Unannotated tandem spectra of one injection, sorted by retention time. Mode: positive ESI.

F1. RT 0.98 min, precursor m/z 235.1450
{"mz_array": [119.0505, 120.0822, 135.0328, 147.0445],
 "intensity_array": [23, 13, 5, 100]}

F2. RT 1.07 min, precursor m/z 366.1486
{"mz_array": [109.0777, 120.0817, 127.0335, 128.0348, 129.0261, 202.0647, 259.1430, 277.0984, 366.1456],
 "intensity_array": [5, 5, 100, 7, 6, 15, 6, 5, 12]}

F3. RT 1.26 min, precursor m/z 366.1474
{"mz_array": [127.0329, 128.0374, 139.0338, 141.0481, 151.0747, 170.0906, 197.0650, 202.0655, 277.1006, 366.1492],
 "intensity_array": [100, 12, 8, 5, 5, 10, 4, 14, 4, 14]}

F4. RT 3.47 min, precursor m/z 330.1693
{"mz_array": [137.0592, 143.0491, 151.0734, 173.1282, 175.0746, 192.1012, 193.1070, 252.0731, 267.1009, 299.1270],
 "intensity_array": [50, 23, 10, 10, 28, 100, 12, 7, 8, 16]}

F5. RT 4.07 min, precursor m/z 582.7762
{"mz_array": [86.0977, 104.0537, 146.0632, 147.1133, 174.0586, 201.1235, 229.1185, 289.0844, 318.0923, 333.2123],
 "intensity_array": [23, 30, 65, 32, 57, 100, 29, 23, 33, 45]}

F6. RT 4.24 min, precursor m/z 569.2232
{"mz_array": [72.0825, 129.0970, 159.0919, 177.0548, 181.0502, 182.0529, 199.0591, 301.0920, 325.0821],
 "intensity_array": [5, 4, 4, 6, 100, 15, 8, 5, 6]}

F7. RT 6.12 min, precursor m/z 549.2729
{"mz_array": [264.1355, 265.1388, 308.1254, 309.1284],
 "intensity_array": [28, 5, 100, 19]}

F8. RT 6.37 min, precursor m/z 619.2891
{"mz_array": [331.9538, 393.9714, 413.9762, 415.9721, 455.9879, 475.9951, 477.9893, 540.0060, 541.0045, 558.0152],
 "intensity_array": [9, 21, 12, 15, 22, 22, 37, 100, 10, 37]}

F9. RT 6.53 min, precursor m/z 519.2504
{"mz_array": [104.1070, 184.0737, 195.0036, 341.1786, 461.2084, 477.1719, 478.1735, 479.2164, 480.2212, 495.1820],
 "intensity_array": [14, 78, 13, 19, 12, 52, 13, 100, 18, 26]}

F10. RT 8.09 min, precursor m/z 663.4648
{"mz_array": [184.0739, 663.4651],
 "intensity_array": [6, 100]}

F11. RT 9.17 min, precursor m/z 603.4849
{"mz_array": [107.0883, 121.1004, 222.2225, 236.2379, 237.2371, 266.2487, 460.4509, 461.4576, 478.4612, 479.4645],
 "intensity_array": [7, 9, 20, 53, 8, 16, 100, 36, 87, 33]}

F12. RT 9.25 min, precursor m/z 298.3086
{"mz_array": [102.0904, 116.1086, 256.2617, 257.2686, 298.3120],
 "intensity_array": [5, 6, 22, 9, 100]}

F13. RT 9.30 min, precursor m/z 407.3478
{"mz_array": [86.0972, 124.9993, 184.0734, 264.2677, 265.2708],
 "intensity_array": [6, 14, 100, 64, 8]}

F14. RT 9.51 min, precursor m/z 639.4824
{"mz_array": [148.0136, 498.4625, 514.4598, 515.4648, 516.4716, 532.4702, 533.4750, 534.4784, 637.1417, 639.4802],
 "intensity_array": [100, 9, 68, 31, 20, 97, 35, 10, 9, 91]}

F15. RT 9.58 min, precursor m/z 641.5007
{"mz_array": [148.0131, 260.2365, 498.4674, 499.4697, 514.4606, 516.4758, 517.4829, 532.4695, 533.4721, 639.4847],
 "intensity_array": [59, 31, 63, 31, 44, 100, 42, 51, 24, 63]}

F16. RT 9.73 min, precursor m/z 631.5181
{"mz_array": [140.0473, 236.2376, 237.2402, 280.2648, 474.4658, 475.4683, 476.4763, 492.4762, 493.4815, 494.4874],
 "intensity_array": [12, 26, 7, 23, 70, 29, 5, 100, 38, 5]}

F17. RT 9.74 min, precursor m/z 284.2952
{"mz_array": [84.0833, 85.1036, 201.0541, 230.8649, 266.2830, 284.2934],
 "intensity_array": [7, 5, 12, 6, 13, 100]}

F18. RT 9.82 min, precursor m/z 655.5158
{"mz_array": [109.1030, 179.1788, 257.2263, 274.2527, 334.3113, 512.4852, 513.4884, 530.4932, 531.4965, 532.4968],
 "intensity_array": [8, 10, 16, 25, 33, 55, 24, 100, 44, 11]}

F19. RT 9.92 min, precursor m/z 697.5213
{"mz_array": [146.9825, 184.0735, 185.0776, 514.4587, 515.4626, 516.4579, 601.5239, 638.4493, 639.4500, 697.5274],
 "intensity_array": [6, 100, 5, 46, 24, 5, 6, 50, 15, 25]}

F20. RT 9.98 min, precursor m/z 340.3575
{"mz_array": [82.0657, 86.0983, 88.0770, 125.0005, 184.0742, 185.0791, 236.2375, 237.2419, 338.3486, 340.3578],
 "intensity_array": [1, 1, 10, 4, 19, 1, 12, 2, 1, 100]}

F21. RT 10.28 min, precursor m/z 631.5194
{"mz_array": [236.2370, 250.2532, 251.2542, 280.2637, 294.2806, 488.4821, 489.4879, 494.4944, 506.4943, 507.4996],
 "intensity_array": [29, 46, 10, 18, 11, 100, 33, 15, 95, 38]}

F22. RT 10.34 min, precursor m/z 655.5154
{"mz_array": [179.1796, 257.2273, 274.2551, 334.3110, 512.4810, 513.4877, 530.4938, 531.4979, 532.5062, 653.4978],
 "intensity_array": [16, 12, 17, 24, 74, 20, 100, 38, 14, 12]}

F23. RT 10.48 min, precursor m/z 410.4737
{"mz_array": [184.0743, 264.2651, 410.4734],
 "intensity_array": [11, 5, 100]}

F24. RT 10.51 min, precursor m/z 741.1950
{"mz_array": [167.0549, 184.0712, 225.0418, 239.0959, 299.0620, 313.2765, 359.0314, 597.4882, 598.4918, 599.5011],
 "intensity_array": [23, 21, 16, 19, 67, 38, 27, 100, 50, 19]}

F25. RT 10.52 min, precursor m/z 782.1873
{"mz_array": [184.0732, 185.0762, 356.0738, 357.0670, 782.1877],
 "intensity_array": [100, 5, 3, 3, 17]}

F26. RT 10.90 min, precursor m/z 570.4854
{"mz_array": [570.4849, 570.5552],
 "intensity_array": [100, 4]}

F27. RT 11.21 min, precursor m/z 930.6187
{"mz_array": [87.0462, 200.1207, 417.2530, 533.3344, 625.5238, 649.4152, 707.4487, 881.5916, 928.6293, 930.6178],
 "intensity_array": [4, 4, 4, 5, 4, 3, 4, 3, 4, 100]}

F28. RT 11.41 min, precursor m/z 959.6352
{"mz_array": [475.2932, 533.3323, 649.4074, 824.5227, 881.5916, 901.7336, 902.7216, 939.6183, 957.6694, 959.6376],
 "intensity_array": [4, 5, 4, 4, 4, 6, 3, 5, 3, 100]}

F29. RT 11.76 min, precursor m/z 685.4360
{"mz_array": [685.4357],
 "intensity_array": [100]}

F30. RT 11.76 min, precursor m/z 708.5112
{"mz_array": [439.2045, 495.2657, 496.2694, 551.3282, 552.3318, 607.3916, 608.3932, 663.4537, 664.4581, 665.4585],
 "intensity_array": [13, 76, 24, 88, 35, 100, 41, 83, 46, 9]}

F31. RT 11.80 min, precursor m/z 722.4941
{"mz_array": [495.2649, 496.2716, 551.3281, 552.3324, 607.3898, 608.3956, 663.4544, 664.4594, 685.4366, 686.4396],
 "intensity_array": [10, 4, 15, 5, 11, 4, 11, 4, 100, 31]}

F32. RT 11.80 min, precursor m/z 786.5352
{"mz_array": [123.0908, 124.0862, 125.0828, 128.1063, 184.0729, 495.2672, 551.3307, 607.3873, 608.3925, 663.4562],
 "intensity_array": [13, 100, 13, 6, 8, 10, 11, 13, 7, 12]}

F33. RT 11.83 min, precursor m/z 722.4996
{"mz_array": [495.2677, 496.2758, 551.3311, 552.3314, 607.3926, 608.3943, 609.3980, 663.4525, 685.4352, 686.4402],
 "intensity_array": [9, 4, 14, 8, 17, 4, 5, 11, 100, 37]}

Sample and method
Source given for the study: food metagenome
MS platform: maXis
Material: Octopus_cooked_NS_as_to_cooking_method
Setting: solid material, frozen
Extract: ethanol-water (19:1)
Method: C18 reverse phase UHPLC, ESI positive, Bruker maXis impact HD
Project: GFOP - Food - Beverage - Data set 1
Keywords: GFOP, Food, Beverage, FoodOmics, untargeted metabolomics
